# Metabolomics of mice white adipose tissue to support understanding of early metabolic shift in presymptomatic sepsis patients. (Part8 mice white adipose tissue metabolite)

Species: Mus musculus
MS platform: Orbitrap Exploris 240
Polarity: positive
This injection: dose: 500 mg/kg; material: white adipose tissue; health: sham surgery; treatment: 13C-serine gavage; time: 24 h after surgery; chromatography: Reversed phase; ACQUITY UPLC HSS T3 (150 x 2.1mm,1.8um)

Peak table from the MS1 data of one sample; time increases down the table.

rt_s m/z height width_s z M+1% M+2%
61 125.953 1.1e5 3 - - -
62 86.096 8.6e5 3 - - -
63 581.177 1.3e5 3 - - -
63 133.097 9.8e5 2 - - -
63 116.071 9.1e5 3 1 6 -
63 627.201 6.2e5 3 1 24 -
63 115.087 3.4e5 3 - - -
63 70.065 1.8e5 3 - - -
64 261.037 7.8e5 3 - - -
64 158.963 6.5e5 3 - - -
64 325.091 1.6e5 3 - - -
65 134.069 1.2e6 3 - - -
65 83.060 1.1e6 3 1 4 -
65 113.084 8.6e5 4 1 5 -
65 320.868 4.2e5 2 - - -
65 193.035 3.7e5 3 - - -
65 336.842 2.5e5 3 - - -
66 207.051 1.3e6 3 - - -
66 142.948 1.0e6 3 - - -
66 124.923 8.4e5 3 - - -
66 248.891 8.1e5 2 - - -
66 316.879 5.5e5 2 - - -
66 158.922 5.4e5 3 - - -
66 223.025 5.1e5 3 - - -
66 174.896 3.7e5 2 - - -
66 276.871 3.6e5 2 - - -
66 174.009 3.2e5 3 - - -
66 182.902 3.2e5 3 - - -
66 320.975 2.0e5 3 - - -
66 335.074 1.2e5 5 - - -
66 176.007 1.1e5 3 - - -
66 120.966 6.3e5 3 - - -
66 298.187 6.2e5 4 1 14 -
66 275.208 6.0e5 4 1 12 -
66 283.019 5.4e5 5 - - -
66 164.008 4.1e5 3 - - -
66 155.079 3.7e5 4 - - -
66 171.053 2.9e5 3 - - -
66 298.993 2.7e5 4 - - -
66 156.042 2.1e5 3 - - -
66 305.001 1.9e5 3 - - -
66 297.035 1.9e5 3 - - -
66 84.911 1.8e5 3 - - -
67 80.948 9.3e5 2 - - -
67 142.026 7.8e5 3 - - -
67 205.155 6.0e5 3 - - -
67 275.053 5.5e5 4 - - -
67 253.008 3.4e5 3 - - -
67 84.081 2.3e5 7 - - -
67 241.031 1.4e5 4 - - -
67 82.053 1.3e5 5 - - -
68 130.086 1.2e6 7 1 7 -
68 169.986 1.1e6 2 - - -
68 185.960 8.8e5 2 - - -
68 76.039 7.6e5 3 - - -
68 173.021 5.3e5 3 - - -
68 161.128 3.9e5 3 - - -
68 243.026 3.7e5 4 - - -
68 155.043 3.2e5 2 - - -
68 195.003 2.7e5 3 - - -
68 109.028 2.6e5 3 - - -
68 191.139 2.6e5 3 - - -
68 285.121 2.6e5 3 - - -
68 213.098 2.5e5 4 - - -
68 412.113 2.4e5 3 - - -
68 209.132 2.2e5 2 - - -
68 243.109 2.1e5 5 - - -
68 97.028 2.1e5 4 - - -
68 318.177 1.5e5 2 - - -
68 163.978 7.2e5 3 - - -
68 116.034 5.3e5 3 - - -
68 87.055 3.3e5 3 - - -
68 157.074 2.9e5 2 - - -
68 74.024 2.4e5 3 - - -
68 273.019 2.0e5 2 - - -
68 171.017 1.7e5 3 - - -
68 231.026 1.3e5 5 - - -
68 127.019 1.1e5 3 - - -
68 262.140 1.1e5 3 - - -
69 206.055 1.1e6 3 1 4 -
69 86.096 9.6e5 2 - - -
69 108.011 7.4e5 3 - - -
69 109.076 6.8e5 2 - - -
69 222.029 5.8e5 3 - - -
69 185.071 4.8e5 3 - - -
69 98.984 4.6e5 5 - - -
69 125.000 4.1e5 3 - - -
69 398.034 4.1e5 3 - - -
69 196.968 3.7e5 3 - - -
69 127.021 1.9e5 3 - - -
69 275.171 1.7e5 3 - - -
69 262.051 1.7e5 3 - - -
69 143.048 1.1e5 3 - - -
69 253.033 1.1e5 3 - - -
69 218.150 6.1e5 3 - - -
69 290.100 5.9e5 2 - - -
69 198.053 5.5e5 3 - - -
69 367.139 2.8e5 3 - - -
69 238.045 2.1e5 3 - - -
69 254.019 1.7e5 2 - - -
69 248.161 1.5e5 3 - - -
69 197.952 1.5e5 3 - - -
69 193.082 1.2e5 3 - - -
70 84.044 7.9e5 2 - - -
70 270.120 1.3e5 4 - - -
70 283.998 1.1e5 3 - - -
71 74.060 3.2e5 2 - - -
71 102.055 2.9e5 3 - - -
71 101.071 7.7e5 3 - - -
71 227.114 6.4e5 3 - - -
71 131.129 5.0e5 3 - - -
71 69.045 3.1e5 11 - - -
73 247.058 9.0e5 3 - - -
73 605.108 4.8e5 2 - - -
73 145.050 3.1e5 7 - - -
73 441.176 1.8e5 3 - - -
73 125.001 1.2e6 3 - - -
73 102.055 1.2e6 4 - - -
73 553.169 8.0e5 3 - - -
73 124.998 4.5e5 4 - - -
73 459.082 3.5e5 3 - - -
73 71.073 3.3e5 3 - - -
73 98.985 2.3e5 3 - - -
73 163.060 2.0e5 7 - - -
73 196.170 2.0e5 4 - - -
74 446.159 1.0e6 3 - - -
74 198.124 8.7e5 3 - - -
74 203.086 7.7e5 7 - - -
74 358.035 7.2e5 3 - - -
74 180.087 6.7e5 5 - - -
74 153.092 6.6e5 3 - - -
74 247.986 4.7e5 3 - - -
74 285.070 4.6e5 3 - - -
74 140.143 2.1e5 3 - - -
74 76.076 1.2e5 3 - - -
75 198.097 1.2e6 3 - - -
75 106.086 3.6e5 3 - - -
75 234.108 2.2e5 3 - - -
75 85.028 2.0e5 8 - - -
75 160.097 8.4e5 3 - - -
75 375.189 1.9e5 4 - - -
76 122.027 3.1e5 3 - - -
76 227.114 2.1e5 3 - - -
77 203.053 1.1e6 5 1 9 -
77 237.181 2.0e5 4 - - -
77 90.091 1.8e5 3 - - -
77 222.183 1.5e5 3 - - -
77 263.074 1.5e5 4 - - -
77 257.147 9.7e5 3 - - -
77 119.084 6.4e5 4 - - -
77 140.068 3.3e5 3 - - -
77 156.042 2.7e5 4 - - -
77 150.113 1.5e5 4 - - -
77 354.285 1.5e5 325 - - -
77 205.082 1.2e5 3 - - -
77 132.102 1.1e5 7 - - -
78 176.103 2.2e5 3 - - -
78 219.027 2.0e5 5 - - -
79 241.130 9.0e5 3 1 12 -
79 207.098 1.5e5 6 - - -
79 264.873 1.1e5 7 - - -
79 168.087 4.0e5 3 - - -
79 177.956 1.6e5 15 - - -
80 260.053 1.1e6 3 1 11 -
80 144.065 3.1e5 3 - - -
80 164.128 2.6e5 3 - - -
80 126.055 2.5e5 2 - - -
80 150.076 2.4e5 3 - - -
80 146.081 2.2e5 6 - - -
80 133.050 1.9e5 3 - - -
80 259.086 1.4e5 3 - - -
81 138.055 7.7e5 2 - - -
81 168.066 5.5e5 3 - - -
81 218.114 5.5e5 3 - - -
81 222.097 5.1e5 3 - - -
81 177.087 3.1e5 3 - - -
81 220.082 1.7e5 4 - - -
81 140.118 2.9e5 3 - - -
81 90.055 2.9e5 3 - - -
82 144.102 7.5e5 3 - - -
82 69.034 2.9e5 3 - - -
82 118.943 1.6e5 27 - - -
82 276.167 1.0e5 3 - - -
83 115.037 6.1e5 3 - - -
83 192.980 5.5e5 3 - - -
83 193.151 4.4e5 3 - - -
83 68.050 1.1e5 3 - - -
83 111.148 7.5e5 3 - - -
83 114.055 5.5e5 4 - - -
83 288.248 5.2e5 3 - - -
83 68.130 3.2e5 3 - - -
83 66.115 1.9e5 3 - - -
83 115.963 1.6e5 211 - - -
83 68.129 1.6e5 4 - - -
84 203.086 9.2e5 3 - - -
84 88.076 8.9e5 4 - - -
84 85.028 8.2e5 4 - - -
84 323.217 7.0e5 2 - - -
84 313.310 2.8e5 209 - - -
84 66.116 2.3e5 3 - - -
84 134.961 2.1e5 17 - - -
85 163.110 1.0e6 3 - - -
85 73.969 3.3e5 23 - - -
86 224.077 7.0e5 3 - - -
86 189.039 5.3e5 3 - - -
86 242.087 4.6e5 2 - - -
86 263.016 4.6e5 3 - - -
86 235.092 2.9e5 5 - - -
86 233.063 1.7e5 2 - - -
86 115.039 1.5e5 3 - - -
86 207.050 1.2e5 3 - - -
86 147.076 1.2e5 3 - - -
87 76.076 3.2e5 3 - - -
87 304.162 1.8e5 3 - - -
87 146.165 1.4e5 3 - - -
87 325.113 6.3e5 5 1 17 -
87 365.105 5.2e5 5 1 14 -
87 138.055 4.8e5 3 - - -
87 126.055 3.0e5 5 - - -
87 278.128 2.4e5 3 - - -
87 184.073 1.8e5 15 - - -
88 162.076 8.3e5 3 - - -
88 465.169 6.4e5 3 1 18 -
88 260.053 6.4e5 3 1 12 -
88 144.066 5.3e5 5 1 12 -
88 161.092 3.6e5 3 - - -
88 586.195 2.6e5 3 - - -
88 221.113 1.9e5 3 - - -
88 205.082 1.4e5 3 - - -
88 98.060 1.1e5 4 - - -
89 215.995 4.5e5 3 - - -
89 399.108 3.2e5 2 - - -
89 137.071 8.1e5 3 - - -
89 168.066 4.5e5 5 1 13 -
89 120.066 4.4e5 2 - - -
89 468.132 1.1e5 4 - - -
90 191.103 1.3e6 3 1 11 -
90 189.135 6.4e5 3 - - -
90 115.087 1.5e5 2 - - -
90 174.076 1.3e5 2 - - -
90 168.087 1.3e5 2 - - -
91 405.009 1.4e5 5 - - -
91 584.089 1.1e5 4 1 24 -
91 111.055 2.6e5 3 - - -
92 447.068 3.0e5 3 - - -
92 224.113 2.0e5 2 - - -
92 192.123 1.6e5 3 - - -
93 147.076 5.6e5 3 - - -
93 345.078 5.5e5 2 - - -
93 80.049 4.2e5 37 - - -
93 249.156 2.1e5 4 - - -
93 154.059 1.3e5 5 - - -
93 136.048 1.2e5 4 - - -
93 112.050 1.1e5 3 - - -
93 227.126 1.0e5 3 - - -
93 286.105 1.1e6 2 1 7 -
93 189.135 8.6e5 3 1 11 -
93 219.098 7.7e5 2 - - -
93 201.087 6.8e5 2 - - -
93 246.181 6.7e5 3 - - -
93 134.027 6.5e5 2 - - -
93 162.956 6.2e5 3 - - -
93 429.102 5.5e5 2 - - -
93 249.108 5.0e5 2 - - -
93 276.155 3.7e5 3 - - -
93 112.087 3.6e5 3 - - -
93 148.060 3.4e5 3 - - -
93 232.001 3.3e5 3 - - -
93 244.166 3.1e5 2 - - -
93 130.086 2.8e5 3 - - -
93 83.060 2.4e5 3 - - -
93 157.061 2.4e5 2 - - -
93 172.992 2.3e5 24 - - -
93 88.022 2.3e5 3 - - -
93 163.940 2.2e5 3 - - -
93 252.144 2.1e5 3 - - -
93 102.055 1.9e5 4 - - -
93 481.014 1.9e5 2 - - -
93 162.076 1.8e5 3 - - -
93 90.971 1.8e5 3 - - -
93 220.118 1.6e5 3 - - -
93 74.060 1.5e5 29 - - -
93 188.128 1.2e5 3 - - -
93 214.119 1.1e5 2 - - -
93 72.961 1.1e5 13 - - -
94 218.113 1.2e5 6 - - -
95 255.145 2.6e5 3 - - -
95 260.197 2.4e5 3 - - -
95 165.076 1.4e5 6 - - -
95 244.129 1.3e5 2 - - -
95 215.016 4.9e5 4 - - -
95 74.096 3.2e5 13 - - -
95 189.039 2.9e5 11 1 13 -
95 230.990 1.2e5 3 - - -
95 169.097 1.1e5 3 - - -
96 73.969 3.3e5 22 - - -
97 459.184 9.8e5 2 - - -
97 521.106 7.4e5 3 1 22 54
97 361.165 7.0e5 3 1 19 -
97 252.078 5.0e5 3 - - -
97 513.103 4.1e5 2 - - -
97 302.026 3.2e5 3 - - -
97 284.015 2.6e5 3 - - -
97 127.032 1.8e5 3 - - -
97 229.088 1.2e5 3 - - -
97 284.089 6.1e5 3 1 10 -
97 277.103 3.3e5 3 - - -
97 292.018 2.6e5 5 1 15 42
97 259.092 2.3e5 3 - - -
97 268.052 1.7e5 3 - - -
97 522.203 1.6e5 3 - - -
97 365.105 1.5e5 3 - - -
97 301.042 1.0e5 3 - - -
98 99.044 1.7e5 6 - - -
98 119.959 1.6e5 12 - - -
98 246.091 1.5e5 4 - - -
98 117.055 1.5e5 5 - - -
98 69.034 1.1e5 6 - - -
99 90.091 4.9e5 4 - - -
99 116.107 1.6e5 4 - - -
99 176.128 1.2e5 4 - - -
100 217.118 2.1e5 4 1 10 -
100 175.108 1.7e5 3 - - -
100 187.058 1.1e5 13 - - -
101 217.068 2.3e5 4 - - -
101 163.060 1.8e5 4 - - -
101 302.136 1.3e5 4 - - -
101 85.028 1.1e5 4 - - -
102 188.115 5.9e5 4 2 17 -
102 375.224 4.0e5 4 1 17 -
104 248.113 9.3e5 4 1 12 -
104 190.144 1.3e5 5 - - -
104 141.066 1.2e5 4 - - -
105 127.073 1.3e6 4 - - -
106 80.049 1.1e6 8 - - -
106 179.128 1.6e5 18 - - -
106 357.250 1.3e5 18 1 24 -
106 462.825 1.1e5 10 - - -
107 187.108 8.4e5 4 1 9 -
107 232.129 4.5e5 3 - - -
107 317.193 2.6e5 4 - - -
108 216.140 3.0e5 2 - - -
108 360.224 2.0e5 3 1 19 -
108 173.092 1.5e5 3 - - -
108 229.118 2.6e5 3 - - -
109 253.130 4.5e5 3 - - -
109 324.059 4.1e5 3 - - -
109 81.047 2.6e5 6 - - -
109 112.051 1.5e5 3 - - -
110 255.098 7.5e5 3 1 13 -
110 218.011 6.0e5 3 - - -
110 123.055 4.9e5 4 1 10 -
110 160.133 4.1e5 3 - - -
110 405.156 3.7e5 3 - - -
110 369.188 1.3e5 3 - - -
110 389.104 3.8e5 3 - - -
110 431.236 1.3e5 3 - - -
110 278.153 1.1e5 3 - - -
110 176.165 1.1e5 3 - - -
111 132.102 3.5e5 3 - - -
111 177.087 3.4e5 3 - - -
111 119.959 1.5e5 5 - - -
112 222.112 1.1e6 7 1 14 -
112 122.071 6.7e5 3 - - -
112 104.071 6.2e5 3 - - -
112 289.187 3.6e5 3 1 10 -
112 144.048 3.2e5 2 - - -
112 260.172 1.8e5 4 - - -
113 325.043 1.1e6 3 1 11 -
113 256.275 6.9e5 2 - - -
113 167.091 5.1e5 16 1 9 -
113 245.113 3.9e5 3 - - -
113 140.143 3.3e5 2 - - -
113 97.028 2.4e5 3 - - -
113 173.165 2.0e5 3 - - -
113 395.411 1.7e5 2 - - -
113 255.145 1.7e5 3 - - -
113 282.290 1.5e5 2 - - -
113 383.106 1.4e5 3 - - -
113 213.016 1.2e5 3 - - -
114 267.137 1.1e6 3 1 10 -
114 119.959 1.5e5 3 - - -
114 159.013 1.1e5 39 - - -
115 205.118 9.8e5 3 1 12 -
115 134.081 6.6e5 3 - - -
115 246.156 2.9e5 3 - - -
115 369.250 1.9e5 7 1 21 -
115 114.091 6.7e5 4 1 7 -
115 72.081 4.9e5 4 - - -
115 73.969 2.8e5 6 - - -
115 185.128 2.0e5 8 2 17 -
116 118.086 1.1e6 3 - - -
116 84.044 7.2e5 4 1 5 -
116 88.112 1.5e5 4 - - -
116 123.055 1.1e5 17 - - -
116 79.021 1.1e5 3 - - -
117 173.092 3.6e5 3 1 8 5
117 246.181 3.3e5 4 - - -
117 132.958 2.8e5 53 - - -
117 76.039 2.2e5 3 - - -
